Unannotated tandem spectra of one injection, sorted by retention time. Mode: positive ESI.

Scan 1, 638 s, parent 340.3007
**big peaks (>33%)** 171.0608 240.2729 283.2624 293.1794 296.3427 338.3394 299.1236 340.2975

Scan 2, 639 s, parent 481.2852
**big peaks (>33%)** 441.2960
**mid-size peaks (8-33%)** 442.2985 315.2304
**small peaks (<8%)** 247.1660 254.2871 329.2466 256.2601 413.2664 383.2835 479.2403 315.2762 479.3480 316.2300 397.3074 155.0759 165.0893 175.0989 298.3087

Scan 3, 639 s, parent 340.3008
**big peaks (>33%)** 131.8717 326.1870 301.0781 325.2138

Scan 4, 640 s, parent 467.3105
**big peaks (>33%)** 465.3707
**small peaks (<8%)** 464.3572

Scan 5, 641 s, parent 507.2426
**big peaks (>33%)** 441.2985 200.0618 489.3123 213.0690 442.3003 505.3323 505.3973 202.0530
**mid-size peaks (8-33%)** 282.3114 473.3029 490.3190 215.0643 123.1175 505.1845 166.0877 303.0835 378.1854 491.3129

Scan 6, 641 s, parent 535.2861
**big peaks (>33%)** 467.3850 468.3898
**mid-size peaks (8-33%)** 469.3842 465.3681
**small peaks (<8%)** 466.3716 327.2296 533.3647 240.2604 226.9574 491.4187 533.2666 129.9864 309.2003 275.2023 175.0707 265.9824 426.3810 227.1815

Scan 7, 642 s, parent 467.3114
**big peaks (>33%)** 465.3707

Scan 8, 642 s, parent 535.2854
**big peaks (>33%)** 467.3864 468.3893
**small peaks (<8%)** 532.8548 265.9664 532.3524 465.3711 469.3921 469.0343 492.5530 227.1335 471.3901 467.7166 533.4383 251.1005 226.9563 533.3566 201.0425 427.7832

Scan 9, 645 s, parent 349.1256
**big peaks (>33%)** 218.1974 217.1112 316.7502 347.2857 347.2361 346.2444 347.2002

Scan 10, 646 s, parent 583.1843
**big peaks (>33%)** 581.3455 467.2464 465.2469 443.3608
**mid-size peaks (8-33%)** 135.0960 581.4742 525.2931 275.1894 276.1919 580.6934 158.9783 226.9749 466.2477 444.3663 581.4250 468.2528 507.2610 523.2914

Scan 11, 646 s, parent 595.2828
**big peaks (>33%)** 538.3574 275.1891 346.2853 520.3561 442.3474 577.6484 320.3643 539.3624 209.1376 467.2561 509.3103 525.3455 291.1011 576.6495 230.1343 521.3597 175.0268 388.9363

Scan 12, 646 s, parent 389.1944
**big peaks (>33%)** 374.2750 347.2472 349.3097 387.2400 373.3015
**mid-size peaks (8-33%)** 375.2809 387.2983 386.3506 373.2680 333.2467 150.0519 348.2395 349.2242 349.2502 351.0934 152.1947 253.8981 252.9099

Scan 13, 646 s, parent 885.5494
**big peaks (>33%)** 467.4362 441.3464 465.4195 468.4389
**mid-size peaks (8-33%)** 442.3490 226.9788 463.3946 466.4226 315.1879 883.6454 881.6585 469.3396 469.3569 815.5881 818.4843 482.4353 250.1296 273.1729

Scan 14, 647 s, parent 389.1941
**big peaks (>33%)** 387.1956 149.0217 252.8791 374.2373 346.1935 386.2927 387.2728 383.9966 378.7664 119.0171 372.2502 327.1938 387.3012 253.8808 250.9147 277.1402 315.2654 250.8737

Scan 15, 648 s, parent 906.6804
**big peaks (>33%)** 226.9500 441.2922
**mid-size peaks (8-33%)** 904.5649 770.8586 430.9103 903.5618 442.3029 158.9631 294.9390 362.9287 902.5643 277.1137 486.3553 745.6069 161.0114 482.3965 250.1054 352.9177

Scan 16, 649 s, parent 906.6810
**big peaks (>33%)** 441.2952
**mid-size peaks (8-33%)** 226.9497 443.3018 442.2990 904.5660 362.9224 903.5758 158.9666 485.3447 498.9004
**small peaks (<8%)** 702.8586 634.8731 274.1172 492.5526 629.2785 287.1594 229.0054 430.9207

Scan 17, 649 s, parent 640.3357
**big peaks (>33%)** 226.9487 569.3102 304.2379 158.9618 325.2168 463.3550 501.0455 249.1116 303.1491 537.3835 430.9122 261.0115 283.2582 573.1820 284.2603 299.0750 221.1104 465.3719

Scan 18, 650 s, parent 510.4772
**big peaks (>33%)** 441.2952
**mid-size peaks (8-33%)** 507.3284 508.5410 508.3312 442.3053 443.3032
**small peaks (<8%)** 226.9514 507.8007 215.1216 368.4168 475.3162 482.3304 507.8517 415.2679 436.1779 507.3899 508.5873 308.9868

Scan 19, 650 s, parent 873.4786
**big peaks (>33%)** 455.3102 441.2975
**mid-size peaks (8-33%)** 458.2715 457.2693 442.2986 456.3127 226.9461 457.3267 158.9638 871.5972 870.5131 803.5641 443.3589
**small peaks (<8%)** 237.9711 316.1630 378.3245 362.9407 215.1771

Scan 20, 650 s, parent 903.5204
**big peaks (>33%)** 441.2958 226.9498 442.2994
**mid-size peaks (8-33%)** 482.5484 480.5514 467.3815 365.2761 770.8533 482.5222 481.3638 362.9276 483.5530 482.3636 443.2928 838.8505 485.3570 566.8878
**small peaks (<8%)** 702.8608

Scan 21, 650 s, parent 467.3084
**big peaks (>33%)** 465.3692
**small peaks (<8%)** 159.0426 187.0710 213.0894 188.0775 447.3184 241.0905 293.1924 173.0575 167.0865 423.3177 219.1236 278.2040 279.8958 195.1112 464.7645 242.2752 297.3088

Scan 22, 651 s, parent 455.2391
**big peaks (>33%)** 453.2344 413.2601 453.2994 226.9534 419.2575 251.1918 163.1441 352.4090 372.9717 329.1686 414.2694 413.0108 184.8906 289.0878 317.9166 377.2957 441.3626 355.3172

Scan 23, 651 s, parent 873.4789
**big peaks (>33%)** 441.2928 455.3103 457.2738
**mid-size peaks (8-33%)** 456.3090 226.9509 803.5582 871.6653 467.3927 442.3040 804.5867 430.9039 459.2773 673.8677 375.2489 453.3127 807.3256 458.2715 257.2511

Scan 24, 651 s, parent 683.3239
**big peaks (>33%)** 679.4244 219.0912 207.1022 129.9863 679.4889 221.1517 107.9679 158.9579 263.1116 265.9565 282.9500 611.4547 218.1229 376.2490 681.4362 161.0920 276.1601 269.2093

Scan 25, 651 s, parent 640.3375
**big peaks (>33%)** 226.9525 486.3369 585.3552 283.2666 413.2090 275.1591 325.2203 566.9111 629.9774 158.9606 197.0896 302.1798 147.9998 224.1653 536.8808 569.4200
**mid-size peaks (8-33%)** 337.1132 438.9498

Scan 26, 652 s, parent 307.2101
**big peaks (>33%)** 305.1577
**small peaks (<8%)** 249.1144 304.8209 129.9816 305.3088 149.0205 240.8987 167.0915 305.2054

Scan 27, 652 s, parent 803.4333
**big peaks (>33%)** 226.9520 441.2913 362.9350 799.5168 430.9144 547.3267 548.3170 385.1896 497.2973
**mid-size peaks (8-33%)** 325.0298 553.4467 270.9700 277.1494 363.2834 490.8709 256.9605 387.1837 497.2396

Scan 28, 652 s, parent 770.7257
**big peaks (>33%)** 226.9492
**mid-size peaks (8-33%)** 430.9116 498.8977 768.1354 158.9611 362.9238 408.3583 767.1707 441.2935 252.8846 333.9565 469.3134 497.8565 532.4312 273.1557 359.2584 343.2171 502.8859

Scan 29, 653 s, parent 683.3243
**big peaks (>33%)** 226.9516 616.5646 315.2328 282.2740 148.1207 679.4512 200.1150 419.2408 311.0393 151.0360 230.1024 415.3185 263.1209 382.9474 389.2478 593.2906 681.4799 343.2097

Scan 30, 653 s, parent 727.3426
**big peaks (>33%)** 441.2961 442.2974
**mid-size peaks (8-33%)** 686.4261 443.2979 685.4302 454.8825 464.6568 724.5233 503.3680 187.1071 287.1455 252.2680 216.9257 268.1279 336.2089 220.1407 231.9230 252.8846

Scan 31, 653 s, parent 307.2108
**big peaks (>33%)** 305.1565
**small peaks (<8%)** 152.0647 305.2158 305.0743 191.0605

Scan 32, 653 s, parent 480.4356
**big peaks (>33%)** 441.2950
**mid-size peaks (8-33%)** 442.2987 256.2620
**small peaks (<8%)** 228.2308 284.2909 229.2285 443.3028 149.1321 257.2642 477.2947

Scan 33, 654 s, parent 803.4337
**big peaks (>33%)** 547.3173 430.9138 226.9529 497.2956 548.3150 799.4764 498.8997 158.9641 357.2749 362.9212 321.2668 331.1927 409.1252 410.1199 385.2596 583.8964 703.5270
**mid-size peaks (8-33%)** 227.9552

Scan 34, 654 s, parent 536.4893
**big peaks (>33%)** 226.9513 467.3784 285.2900 265.9572 284.2979 405.2026 209.0149 522.4417 136.1183 122.0971 256.2731 383.4028 408.7952 534.5588 489.3553
**mid-size peaks (8-33%)** 252.2677 533.3517 351.1581

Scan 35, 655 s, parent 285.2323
**big peaks (>33%)** 257.2459
**mid-size peaks (8-33%)** 275.2555 258.2497
**small peaks (<8%)** 125.0922 237.2161 149.1370 262.0858 239.1425 159.1399 268.1571 135.1175 103.0764 153.1253 125.0032 195.1749 276.2662 117.0895 163.1438

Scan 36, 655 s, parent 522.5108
**big peaks (>33%)** 455.3127 270.3184 519.3318 320.8727 456.3150
**mid-size peaks (8-33%)** 293.1443 388.8622 252.8718 455.3873 482.5217 493.5502 252.9636 409.2259 456.8410 520.3406 185.8788 231.0842 268.1082

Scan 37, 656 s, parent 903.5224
**big peaks (>33%)** 441.2960 442.2959
**mid-size peaks (8-33%)** 226.9506 443.3054
**small peaks (<8%)** 455.3152 485.3585 362.9252 430.9146 135.0017 315.1548 483.3155 566.8787 445.3629 486.3542 298.8611 498.8922 770.8428 471.2789

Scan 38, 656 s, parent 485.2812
**big peaks (>33%)** 442.2994 441.2947
**mid-size peaks (8-33%)** 482.5251 443.3026 482.2634 485.2815 483.3681 481.5108 483.5260 444.3783 427.3546 427.3600 482.3703 226.9492 483.3338
**small peaks (<8%)** 483.2644 265.9761 428.3503

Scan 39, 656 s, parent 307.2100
**big peaks (>33%)** 305.1566
**small peaks (<8%)** 238.9018 305.3086 121.1011 142.9767 305.2289 166.0874 213.9877 262.1827 219.9910

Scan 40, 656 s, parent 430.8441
**big peaks (>33%)** 226.9497
**mid-size peaks (8-33%)** 429.3153 149.0215 127.1436 158.9641 187.1126 428.2589 428.3191
**small peaks (<8%)** 369.1005 293.1734 415.2553 371.2213 164.9227 275.1028 109.1017 318.8573 285.0893 252.8768

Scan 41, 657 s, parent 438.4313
**big peaks (>33%)** 119.0863 242.2771 270.3220 250.9772 308.3258 316.1592 358.9418 435.3439 265.9602 171.1150 435.1060 98.9179 151.0972 395.3902 372.1458 423.3372 134.9995 165.0096

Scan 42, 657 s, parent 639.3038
**big peaks (>33%)** 570.3317 543.2292 333.2751 226.9464 228.9570 184.1172 394.2041 265.9560 381.2829 572.5386 437.1588 287.1356 420.8354 583.4692 311.2992 315.2895 423.2144 637.4846

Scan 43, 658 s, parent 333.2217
**big peaks (>33%)** 331.1048 157.0542 139.1484 260.0897 151.0410 331.2072 198.9516 144.0924 312.1003 289.1284 197.9730 261.1304 261.0757 129.9834 265.9653

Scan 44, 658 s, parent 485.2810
**big peaks (>33%)** 441.2952 442.2986
**mid-size peaks (8-33%)** 482.5367 483.2606 443.3002 444.3000 485.2740 226.9496 283.1777 482.3647 483.3378 145.0973 231.2480 483.3767 265.9692
**small peaks (<8%)** 483.4802 138.0896 306.3064

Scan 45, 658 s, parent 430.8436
**big peaks (>33%)** 226.9501
**mid-size peaks (8-33%)** 149.0231 158.9627 429.3103 141.1587 127.1448 227.9579
**small peaks (<8%)** 133.0921 293.1761 364.0758 177.1169 428.3756 363.1576 275.1492 428.2191 264.2489 414.1884 391.2934

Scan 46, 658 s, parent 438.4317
**big peaks (>33%)** 315.1584 307.9208 212.2392 242.2790 232.9881 176.1463 315.2225 214.2547 398.9196 197.0086 435.2018 435.3471 438.4330 129.9863 316.1028 323.2641 237.9833 428.3427

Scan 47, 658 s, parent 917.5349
**big peaks (>33%)** 455.3103
**mid-size peaks (8-33%)** 456.3121 226.9500 441.2966 485.3513 265.9568 315.1554 495.2203 803.5457 267.1029 109.0353 913.6315 329.2408 362.9239 439.2125 589.4736 306.8987 457.3181

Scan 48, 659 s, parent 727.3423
**big peaks (>33%)** 524.8285 226.9514 134.1041 660.7945 725.4625 138.1059 405.2674 353.1078 456.8651 210.1226 393.2923 657.3261 256.9608 371.2407 527.8916 235.1250 465.2365 562.8205

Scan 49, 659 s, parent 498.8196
**big peaks (>33%)** 455.3116 456.3170
**mid-size peaks (8-33%)** 226.9507 457.3187
**small peaks (<8%)** 158.9622 315.1537 294.9344 497.2393 362.9326 330.1781 364.0875 454.8240 456.0087 227.2895 453.3146 320.8648 399.2896 186.2104

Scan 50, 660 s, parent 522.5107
**big peaks (>33%)** 455.3106 456.3201 480.5147
**mid-size peaks (8-33%)** 184.8860 519.3480 519.4277 270.3146 296.2910 519.8087 435.1275 453.1875 343.1219 452.9292 388.8558 480.5494 245.0771 431.1603 520.1944

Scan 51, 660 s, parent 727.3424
**big peaks (>33%)** 226.9506 685.4322 315.1557
**mid-size peaks (8-33%)** 320.8562 216.9262 590.4020 473.2841 592.8289 457.3141 165.0150 360.2177 644.5695 656.4496 686.4323 265.9629 679.4924 321.8636 352.1591

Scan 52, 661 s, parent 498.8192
**big peaks (>33%)** 455.3123 226.9512 456.3152
**mid-size peaks (8-33%)** 362.9273 457.3210
**small peaks (<8%)** 320.8710 158.9666 430.9235 455.1451 497.2757 65.9821 496.5491 343.0155 371.2535 295.9421 363.9240 294.9382 497.2269

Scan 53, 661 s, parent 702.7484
**big peaks (>33%)** 226.9497 158.9639 430.9106
**mid-size peaks (8-33%)** 498.8950 566.8868 362.9273 431.9149 259.1413 271.0691 235.1408 265.9633 296.9013 387.2633 549.9340 428.8874 515.3911 228.9546 227.1188

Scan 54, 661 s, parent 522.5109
**big peaks (>33%)** 455.3117
**mid-size peaks (8-33%)** 480.5137 519.3263 184.8855 388.8520 456.3088 520.3362 520.5460 490.3261 509.9713 519.2288 519.5993 252.7684 317.9279 519.7322 184.9800 237.0547 264.2883

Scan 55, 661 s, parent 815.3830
**big peaks (>33%)** 455.3107 813.5392 417.8052 195.1034 634.8674 161.0949 681.3721 242.9297 447.2016 129.9843 194.1319 392.2237 261.1438 388.2625 488.8644 679.7007 811.4692 109.0999

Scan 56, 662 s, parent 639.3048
**big peaks (>33%)** 637.3838 226.9518 637.2883 283.2740 419.2053 569.3307 158.9610 300.9681 389.1685 166.0930 554.2959 609.9097 117.0909 281.2495 510.2498 212.0860 513.3152 516.2722

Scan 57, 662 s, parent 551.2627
**big peaks (>33%)** 549.3316 282.3150 481.2636 243.9448 133.0947 549.2481 409.3924 339.3145 265.0878 194.1263 417.2399 197.0872 235.1285 486.8953 226.9418 500.3206 122.0931 233.2224

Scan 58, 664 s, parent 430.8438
**big peaks (>33%)** 226.9492 149.0216
**mid-size peaks (8-33%)** 429.3125 429.2845 141.1628 158.9615 110.8503 362.9250 227.9539 167.0322 307.1844 129.0917 415.2477
**small peaks (<8%)** 127.1481 293.1786 428.2353 118.0615 231.0603

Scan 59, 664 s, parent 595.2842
**big peaks (>33%)** 226.9532 525.2781 593.4772 158.9736 576.5610 320.3456 281.0458 322.9706 457.1687 593.3631 341.8657 430.9283 435.2305 362.9359 392.8897 111.0431 335.3376 223.0613

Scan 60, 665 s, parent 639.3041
**big peaks (>33%)** 226.9481 569.3068 119.0839 158.9681 507.1377 435.1095 570.3085 637.0842 159.1077 283.2573 311.3092 430.9028 623.9724 205.9951 286.8384 155.0678 458.2492 606.8986

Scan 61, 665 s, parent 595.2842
**big peaks (>33%)** 593.3577 226.9516 525.2805 297.0824 252.8717 593.3889 320.8553 578.1168 158.9609 214.1591 294.9490 155.0678 456.3172 379.9197
**mid-size peaks (8-33%)** 206.1607 550.5476 201.1039 277.1722

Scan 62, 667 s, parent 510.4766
**big peaks (>33%)** 508.3243 507.3224 508.5433 448.3706 441.2946 507.8039 282.3211 455.3114 219.0762 254.2799 258.2955
**mid-size peaks (8-33%)** 201.0562 186.2182 508.1828 260.8890 166.0899 337.2056 316.1944

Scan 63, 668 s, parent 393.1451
**big peaks (>33%)** 226.9512 391.2572 279.1508 323.1319 171.0579 391.2109 158.9618 166.0953 393.1494 327.0926 391.3259 390.3307 265.9757 391.1488
**mid-size peaks (8-33%)** 269.0609 391.1840

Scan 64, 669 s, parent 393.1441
**big peaks (>33%)** 391.1850 390.3290 256.1490 322.9863 226.9572 248.1493 391.3941 390.2180 158.9596 89.8603 146.1158 149.0236 257.0670 217.8861 390.2494 135.1226 336.3163 369.2052

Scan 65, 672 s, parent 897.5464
**big peaks (>33%)** 465.3694 466.3726
**mid-size peaks (8-33%)** 455.3118 456.3171
**small peaks (<8%)** 226.9510 469.3254 467.3785 463.3732 538.2628 265.9556 460.2292 480.5435 897.5591 430.9165 454.4931 600.4377 158.9760 253.0687

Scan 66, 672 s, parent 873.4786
**big peaks (>33%)** 455.3111 441.2962 226.9502 438.5038
**mid-size peaks (8-33%)** 442.2961 158.9678 456.3138 439.5065 430.9134 593.2845 315.1505 770.8859 362.9214 871.5656 300.9643 423.2110 461.7757 483.2882

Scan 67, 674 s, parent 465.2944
**big peaks (>33%)** 463.2981 226.9487
**mid-size peaks (8-33%)** 463.7790 149.0202 463.3589 158.9631 463.6504 465.2999 150.1250 463.1493 147.1244 213.0684 462.7065 113.1283 463.5586 377.1825 397.1400 406.6774

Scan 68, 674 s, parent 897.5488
**big peaks (>33%)** 465.3675 455.3111
**mid-size peaks (8-33%)** 466.3723 469.3234 467.3729 456.3150
**small peaks (<8%)** 226.9486 625.2476 457.3073 329.1651 765.5499 470.3242 158.9707 249.0449 466.2314 895.5540 464.1628 480.5446

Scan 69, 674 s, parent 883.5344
**big peaks (>33%)** 455.3108 465.3676 456.3115
**mid-size peaks (8-33%)** 441.2926 466.3751 226.9497 469.3276 158.9621
**small peaks (<8%)** 442.2934 439.5067 438.4999 163.1461 815.4835 295.1129 336.9201 694.8137 843.5415 234.2282

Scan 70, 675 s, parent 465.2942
**big peaks (>33%)** 463.2893 463.7716 226.9492
**mid-size peaks (8-33%)** 158.9609 422.4177 462.2722 427.2752 190.0843 442.1581 141.1212 178.1551 149.0351 445.3730 465.2907 152.0760 331.2206 293.1766 329.1661

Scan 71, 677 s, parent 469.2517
**big peaks (>33%)** 466.3670 466.5330 172.1137 467.3070
**mid-size peaks (8-33%)** 265.9584 467.5329 467.3719 315.1525 329.1674 428.2859 226.9535 427.2773 165.0119 217.1014 266.9690 188.0962 303.0992 227.9582

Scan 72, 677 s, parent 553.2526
**big peaks (>33%)** 497.2733 551.3520
**mid-size peaks (8-33%)** 498.2766 550.6205 551.6254 441.2164 226.9462 509.5504 122.0959
**small peaks (<8%)** 551.4178 483.2648 492.5408 442.2134 550.3393 499.2818 235.1233 253.0447 507.2274

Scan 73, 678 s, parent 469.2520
**big peaks (>33%)** 466.3741 467.3794
**mid-size peaks (8-33%)** 265.9591 466.5307 329.1715 467.5334 467.2517 466.3127 467.3099 129.9912 399.2106 407.2174 401.9250
**small peaks (<8%)** 226.9546 353.7969 365.2964 283.1811 318.8369

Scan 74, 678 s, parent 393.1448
**big peaks (>33%)** 134.0963 323.2580 391.1968
**mid-size peaks (8-33%)** 148.1139 226.9535 235.1774 243.9480 135.0993 135.0022 170.0448 311.1176 350.2727 390.2485 390.3333 229.0269 303.1810 322.8929 391.3267

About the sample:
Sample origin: Cyanobacteria
MS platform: maXis
Preparation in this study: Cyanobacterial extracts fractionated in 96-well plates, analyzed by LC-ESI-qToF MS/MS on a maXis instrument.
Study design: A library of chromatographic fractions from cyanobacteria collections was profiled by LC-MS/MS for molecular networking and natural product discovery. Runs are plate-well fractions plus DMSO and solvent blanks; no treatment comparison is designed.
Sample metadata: method: LC-ESI-qToF MS/MS, maXis
Project: Cyanobacteria
